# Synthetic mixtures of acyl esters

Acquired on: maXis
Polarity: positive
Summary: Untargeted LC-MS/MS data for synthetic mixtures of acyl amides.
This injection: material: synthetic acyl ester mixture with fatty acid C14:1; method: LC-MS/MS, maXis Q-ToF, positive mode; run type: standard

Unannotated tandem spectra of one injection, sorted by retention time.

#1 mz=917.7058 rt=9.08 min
917.705 = 100

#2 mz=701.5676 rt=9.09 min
223.097 = 4, 265.175 = 8, 266.177 = 5, 457.368 = 5, 475.377 = 3, 699.560 = 9, 701.571 = 100

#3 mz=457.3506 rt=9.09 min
455.232 = 5, 457.350 = 100

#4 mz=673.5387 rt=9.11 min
249.184 = 2, 281.141 = 1, 363.248 = 2, 391.275 = 2, 405.298 = 2, 447.345 = 13, 448.351 = 4, 461.354 = 1, 503.405 = 1, 673.538 = 100

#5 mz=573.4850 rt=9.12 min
195.098 = 3, 253.102 = 3, 573.487 = 100

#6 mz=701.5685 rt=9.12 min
195.100 = 1, 265.179 = 3, 461.355 = 1, 475.374 = 3, 476.380 = 2, 489.393 = 2, 503.407 = 1, 504.416 = 1, 659.517 = 1, 701.570 = 100

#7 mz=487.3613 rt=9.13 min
487.238 = 3, 487.362 = 100

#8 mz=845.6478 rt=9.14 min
619.453 = 28, 620.459 = 13, 845.649 = 100

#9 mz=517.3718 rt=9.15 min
515.358 = 5, 515.445 = 5, 517.371 = 100

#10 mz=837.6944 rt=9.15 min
181.084 = 4, 515.406 = 22, 516.410 = 7, 609.449 = 3, 625.515 = 15, 626.520 = 12, 835.636 = 12, 837.694 = 100

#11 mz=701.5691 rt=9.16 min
363.250 = 1, 405.294 = 1, 475.377 = 8, 476.378 = 1, 489.390 = 3, 490.391 = 1, 503.410 = 2, 531.436 = 1, 659.528 = 1, 699.588 = 1, 701.570 = 100

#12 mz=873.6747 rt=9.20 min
239.123 = 2, 873.679 = 100

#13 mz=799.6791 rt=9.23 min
475.378 = 23, 477.322 = 6, 797.666 = 26, 799.678 = 100

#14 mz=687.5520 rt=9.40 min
323.274 = 5, 391.281 = 5, 461.357 = 11, 462.357 = 4, 687.550 = 100

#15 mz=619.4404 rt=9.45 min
394.408 = 30, 395.404 = 11, 540.005 = 11, 617.438 = 6, 619.440 = 100

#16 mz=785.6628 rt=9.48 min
475.373 = 5, 559.430 = 6, 573.485 = 8, 785.665 = 100

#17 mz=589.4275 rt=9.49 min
310.312 = 12, 587.437 = 5, 587.496 = 35, 589.429 = 100

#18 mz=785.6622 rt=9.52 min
237.107 = 1, 447.345 = 1, 475.377 = 3, 476.376 = 2, 477.320 = 1, 559.433 = 8, 560.437 = 4, 561.405 = 2, 573.487 = 6, 574.487 = 2, 743.609 = 2, 744.621 = 1, 783.539 = 1, 785.662 = 100

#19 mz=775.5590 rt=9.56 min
191.179 = 7, 205.156 = 8, 209.189 = 12, 223.168 = 51, 224.173 = 11, 241.179 = 10, 283.224 = 10, 513.388 = 8, 717.604 = 31, 718.603 = 21, 739.583 = 100, 740.586 = 57, 741.589 = 11, 775.562 = 8

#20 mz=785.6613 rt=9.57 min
193.083 = 1, 295.148 = 1, 475.375 = 5, 476.383 = 1, 477.316 = 1, 489.387 = 2, 559.431 = 6, 573.483 = 4, 574.491 = 2, 715.587 = 1, 743.601 = 1, 744.618 = 1, 783.716 = 1, 785.661 = 100

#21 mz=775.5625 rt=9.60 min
191.179 = 8, 205.160 = 10, 209.191 = 12, 223.169 = 60, 224.172 = 10, 241.180 = 12, 265.217 = 8, 283.226 = 11, 513.391 = 7, 717.603 = 34, 718.607 = 20, 739.585 = 100, 740.585 = 44, 741.585 = 13

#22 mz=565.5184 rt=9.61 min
149.131 = 26, 153.125 = 9, 163.146 = 13, 167.141 = 12, 191.179 = 16, 247.241 = 28, 248.245 = 9, 265.251 = 100, 266.253 = 16, 282.278 = 9, 310.316 = 9, 529.502 = 14, 562.398 = 14, 563.409 = 10

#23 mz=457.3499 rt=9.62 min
195.098 = 4, 457.348 = 100

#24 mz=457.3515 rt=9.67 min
267.120 = 4, 457.350 = 100

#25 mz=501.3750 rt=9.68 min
181.086 = 6, 195.098 = 5, 271.127 = 4, 501.376 = 100

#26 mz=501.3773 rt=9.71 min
193.086 = 4, 195.101 = 3, 499.255 = 4, 501.375 = 100

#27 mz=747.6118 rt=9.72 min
181.076 = 5, 195.098 = 6, 197.077 = 6, 198.189 = 6, 329.157 = 11, 461.357 = 9, 462.359 = 8, 463.365 = 6, 521.418 = 19, 744.619 = 45, 745.044 = 8, 745.544 = 7, 745.622 = 20, 747.614 = 100

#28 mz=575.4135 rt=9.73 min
181.084 = 2, 573.397 = 3, 573.471 = 2, 575.413 = 100

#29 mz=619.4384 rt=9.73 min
181.082 = 4, 285.179 = 7, 352.363 = 3, 413.979 = 3, 477.988 = 4, 540.013 = 3, 616.542 = 5, 617.326 = 4, 617.404 = 4, 619.439 = 100

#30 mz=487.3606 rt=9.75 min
181.082 = 3, 209.085 = 2, 255.124 = 2, 487.362 = 100

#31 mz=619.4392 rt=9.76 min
285.172 = 4, 313.166 = 4, 540.002 = 4, 616.536 = 18, 617.548 = 3, 619.438 = 100

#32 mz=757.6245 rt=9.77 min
181.086 = 6, 223.128 = 8, 237.145 = 16, 255.121 = 5, 280.262 = 6, 305.208 = 44, 445.338 = 8, 457.364 = 5, 531.399 = 6, 532.411 = 6, 533.413 = 8, 754.608 = 10, 755.616 = 9, 757.631 = 100

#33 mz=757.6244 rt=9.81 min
237.145 = 8, 253.145 = 4, 305.208 = 25, 306.211 = 7, 381.187 = 4, 458.365 = 4, 529.428 = 4, 531.410 = 7, 533.409 = 4, 543.441 = 3, 754.602 = 8, 755.462 = 6, 755.622 = 19, 757.634 = 100

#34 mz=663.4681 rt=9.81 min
237.107 = 6, 291.118 = 6, 365.190 = 6, 661.447 = 6, 661.596 = 6, 663.466 = 100

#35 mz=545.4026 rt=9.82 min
543.391 = 5, 545.404 = 100

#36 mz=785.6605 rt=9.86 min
181.085 = 5, 209.081 = 5, 503.407 = 14, 504.413 = 8, 556.439 = 6, 783.647 = 73, 785.662 = 100

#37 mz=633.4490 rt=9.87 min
197.079 = 6, 295.144 = 6, 633.453 = 100

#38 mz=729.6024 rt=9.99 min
223.092 = 1, 391.282 = 2, 405.296 = 8, 406.302 = 3, 489.392 = 2, 490.387 = 1, 503.407 = 10, 504.412 = 3, 505.402 = 1, 531.444 = 1, 687.549 = 1, 729.601 = 100

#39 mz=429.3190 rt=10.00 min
427.267 = 7, 429.319 = 100

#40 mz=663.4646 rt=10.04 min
236.167 = 5, 327.227 = 6, 377.161 = 4, 381.358 = 7, 661.410 = 6, 661.571 = 52, 663.467 = 100

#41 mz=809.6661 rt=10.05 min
253.111 = 4, 381.193 = 6, 489.390 = 4, 529.424 = 18, 530.421 = 8, 583.465 = 10, 584.473 = 7, 809.664 = 100

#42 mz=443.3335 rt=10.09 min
195.099 = 3, 253.102 = 3, 443.334 = 100

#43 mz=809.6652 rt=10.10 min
181.087 = 4, 249.187 = 2, 303.230 = 9, 489.389 = 9, 529.422 = 24, 530.427 = 10, 583.468 = 21, 584.470 = 7, 599.507 = 5, 806.657 = 3, 807.494 = 3, 809.666 = 100

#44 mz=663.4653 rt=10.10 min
236.165 = 7, 255.119 = 5, 327.231 = 6, 329.242 = 8, 335.221 = 5, 352.361 = 4, 356.355 = 8, 383.284 = 6, 573.497 = 4, 661.440 = 5, 661.576 = 28, 663.466 = 100

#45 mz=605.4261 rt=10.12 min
253.135 = 5, 286.270 = 7, 311.150 = 8, 602.551 = 5, 603.427 = 12, 605.425 = 100

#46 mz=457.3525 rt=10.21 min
457.352 = 100

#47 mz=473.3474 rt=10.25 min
279.152 = 6, 471.336 = 11, 473.348 = 100

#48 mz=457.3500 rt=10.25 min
197.081 = 7, 237.111 = 5, 457.352 = 100

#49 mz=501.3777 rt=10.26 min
197.081 = 6, 267.120 = 5, 309.166 = 4, 501.378 = 100

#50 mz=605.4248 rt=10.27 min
197.078 = 4, 247.242 = 5, 251.125 = 5, 279.125 = 4, 286.276 = 20, 602.547 = 8, 603.404 = 12, 603.534 = 19, 605.424 = 100

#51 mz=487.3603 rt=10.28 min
193.084 = 2, 195.097 = 4, 209.078 = 2, 485.347 = 2, 487.359 = 100

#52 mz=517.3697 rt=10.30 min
181.083 = 4, 197.075 = 5, 515.349 = 16, 517.370 = 100

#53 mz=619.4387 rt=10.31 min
181.082 = 3, 329.165 = 4, 355.375 = 3, 540.003 = 5, 617.412 = 3, 617.467 = 3, 619.438 = 100

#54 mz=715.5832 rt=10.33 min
223.094 = 1, 237.111 = 1, 383.292 = 1, 391.282 = 1, 405.300 = 4, 406.302 = 1, 447.342 = 1, 448.356 = 1, 461.358 = 3, 489.392 = 13, 490.389 = 4, 503.403 = 1, 713.535 = 1, 715.584 = 100

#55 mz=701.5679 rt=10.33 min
183.061 = 2, 211.089 = 2, 249.184 = 4, 267.192 = 2, 309.131 = 2, 475.372 = 8, 477.379 = 2, 699.558 = 2, 699.635 = 2, 701.566 = 100

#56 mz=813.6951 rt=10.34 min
177.086 = 1, 181.081 = 2, 475.369 = 4, 489.392 = 12, 490.395 = 4, 517.420 = 4, 518.416 = 2, 587.460 = 5, 588.462 = 2, 601.513 = 12, 602.515 = 3, 811.553 = 2, 811.671 = 4, 813.693 = 100

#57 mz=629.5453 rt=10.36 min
179.104 = 3, 235.137 = 5, 347.290 = 13, 629.548 = 100

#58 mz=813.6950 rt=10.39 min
409.184 = 1, 475.372 = 3, 489.393 = 12, 490.393 = 2, 517.421 = 8, 518.428 = 2, 519.422 = 2, 587.467 = 3, 601.518 = 13, 602.513 = 4, 771.659 = 1, 810.532 = 1, 811.686 = 2, 813.695 = 100

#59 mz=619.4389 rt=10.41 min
179.072 = 4, 193.082 = 4, 338.340 = 20, 339.343 = 3, 355.369 = 24, 356.366 = 3, 540.009 = 5, 617.336 = 3, 617.402 = 5, 617.458 = 3, 617.554 = 3, 619.437 = 100

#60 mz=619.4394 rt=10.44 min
237.111 = 4, 332.299 = 3, 338.343 = 33, 339.349 = 4, 355.369 = 45, 356.370 = 4, 540.007 = 8, 558.020 = 5, 617.374 = 4, 617.415 = 5, 619.440 = 100

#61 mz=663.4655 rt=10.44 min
149.060 = 5, 221.118 = 4, 265.252 = 6, 277.144 = 4, 283.266 = 5, 363.161 = 5, 660.605 = 6, 661.435 = 7, 663.464 = 100

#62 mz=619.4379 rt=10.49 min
207.100 = 3, 293.132 = 3, 338.343 = 35, 339.345 = 7, 355.370 = 37, 356.373 = 6, 455.975 = 3, 540.005 = 7, 617.345 = 3, 617.417 = 4, 617.477 = 3, 619.441 = 100

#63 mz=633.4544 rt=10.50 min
329.157 = 12, 350.346 = 7, 459.356 = 5, 630.558 = 9, 631.357 = 7, 631.413 = 8, 633.457 = 100

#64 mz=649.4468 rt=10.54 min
179.065 = 6, 207.099 = 5, 420.420 = 7, 647.430 = 13, 649.452 = 100

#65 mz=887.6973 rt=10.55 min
661.505 = 14, 662.502 = 10, 885.729 = 6, 887.694 = 100

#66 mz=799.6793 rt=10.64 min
475.380 = 2, 575.468 = 8, 796.547 = 3, 796.651 = 3, 799.681 = 100

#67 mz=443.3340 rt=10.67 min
183.063 = 3, 195.098 = 3, 197.077 = 3, 237.110 = 3, 441.315 = 4, 443.332 = 100

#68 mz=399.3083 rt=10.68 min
205.083 = 5, 237.109 = 5, 397.204 = 6, 399.309 = 100

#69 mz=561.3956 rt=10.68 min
559.408 = 5, 561.396 = 100

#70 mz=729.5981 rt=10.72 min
181.082 = 5, 475.378 = 16, 476.379 = 7, 729.604 = 100

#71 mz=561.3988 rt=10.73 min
193.084 = 3, 559.376 = 4, 559.417 = 6, 561.397 = 100

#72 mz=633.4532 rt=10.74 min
329.154 = 6, 352.358 = 11, 381.187 = 5, 408.422 = 30, 409.423 = 7, 426.431 = 100, 427.431 = 28, 631.309 = 6, 633.452 = 99

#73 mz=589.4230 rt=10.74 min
179.068 = 5, 195.101 = 5, 197.077 = 8, 295.150 = 4, 323.149 = 6, 329.159 = 5, 589.424 = 100

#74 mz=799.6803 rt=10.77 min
195.100 = 2, 197.075 = 1, 349.184 = 1, 425.216 = 1, 475.378 = 2, 489.390 = 4, 490.398 = 2, 575.467 = 11, 576.471 = 3, 587.501 = 3, 588.508 = 2, 757.629 = 1, 799.679 = 100

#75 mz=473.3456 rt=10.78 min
471.330 = 6, 473.345 = 100

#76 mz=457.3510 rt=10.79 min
209.075 = 5, 255.124 = 4, 457.349 = 100

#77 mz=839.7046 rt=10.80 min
223.094 = 4, 409.219 = 3, 515.402 = 9, 517.416 = 7, 627.527 = 9, 628.540 = 7, 797.665 = 3, 839.711 = 100

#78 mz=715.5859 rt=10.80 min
221.110 = 2, 249.183 = 5, 263.196 = 2, 295.152 = 3, 335.141 = 2, 475.374 = 9, 476.378 = 3, 713.425 = 2, 713.585 = 2, 713.637 = 3, 715.584 = 100

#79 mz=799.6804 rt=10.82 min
237.111 = 2, 475.373 = 2, 489.393 = 2, 490.393 = 2, 503.406 = 2, 575.465 = 4, 576.469 = 3, 587.498 = 7, 588.506 = 2, 758.643 = 2, 796.539 = 2, 797.399 = 2, 797.655 = 2, 799.681 = 100

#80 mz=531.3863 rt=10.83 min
237.108 = 3, 529.365 = 5, 529.416 = 2, 531.387 = 100

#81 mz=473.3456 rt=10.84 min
471.314 = 7, 471.358 = 4, 473.342 = 100

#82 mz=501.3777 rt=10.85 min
165.052 = 4, 195.098 = 4, 197.081 = 3, 255.123 = 4, 499.249 = 6, 499.314 = 4, 501.376 = 100

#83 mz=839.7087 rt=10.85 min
181.083 = 4, 202.169 = 3, 384.328 = 6, 515.404 = 8, 517.423 = 8, 627.531 = 16, 628.531 = 7, 839.711 = 100

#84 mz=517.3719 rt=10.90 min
195.098 = 4, 251.080 = 3, 515.352 = 11, 517.372 = 100

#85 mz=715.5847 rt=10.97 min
179.069 = 1, 181.081 = 1, 195.096 = 2, 209.077 = 2, 221.120 = 1, 237.108 = 1, 295.147 = 1, 311.143 = 2, 407.246 = 1, 475.376 = 6, 476.387 = 2, 713.378 = 1, 713.637 = 1, 715.584 = 100

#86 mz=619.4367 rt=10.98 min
195.093 = 3, 197.074 = 3, 225.076 = 3, 282.274 = 5, 300.295 = 5, 329.157 = 5, 393.971 = 3, 477.992 = 3, 540.000 = 8, 616.557 = 6, 617.336 = 3, 617.422 = 3, 617.552 = 8, 619.438 = 100

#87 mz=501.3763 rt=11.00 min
165.054 = 4, 179.068 = 5, 181.084 = 5, 197.076 = 3, 237.108 = 3, 255.126 = 4, 289.179 = 3, 499.350 = 4, 501.376 = 100

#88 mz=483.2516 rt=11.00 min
163.072 = 44, 177.088 = 37, 180.074 = 28, 181.083 = 55, 193.084 = 33, 223.094 = 65, 237.109 = 30, 239.088 = 32, 251.122 = 42, 255.118 = 30, 267.120 = 32, 293.142 = 29, 295.150 = 30, 481.257 = 100

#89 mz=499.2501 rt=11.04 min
179.067 = 31, 181.082 = 100, 193.083 = 44, 194.082 = 37, 195.099 = 34, 197.078 = 27, 209.078 = 52, 223.090 = 40, 237.108 = 26, 253.136 = 40, 367.175 = 30, 497.243 = 53, 497.273 = 50, 499.246 = 42

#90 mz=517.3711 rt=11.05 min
195.099 = 11, 253.136 = 6, 255.118 = 9, 267.121 = 6, 269.132 = 7, 305.141 = 5, 383.204 = 9, 515.264 = 8, 515.331 = 7, 515.400 = 6, 517.371 = 100
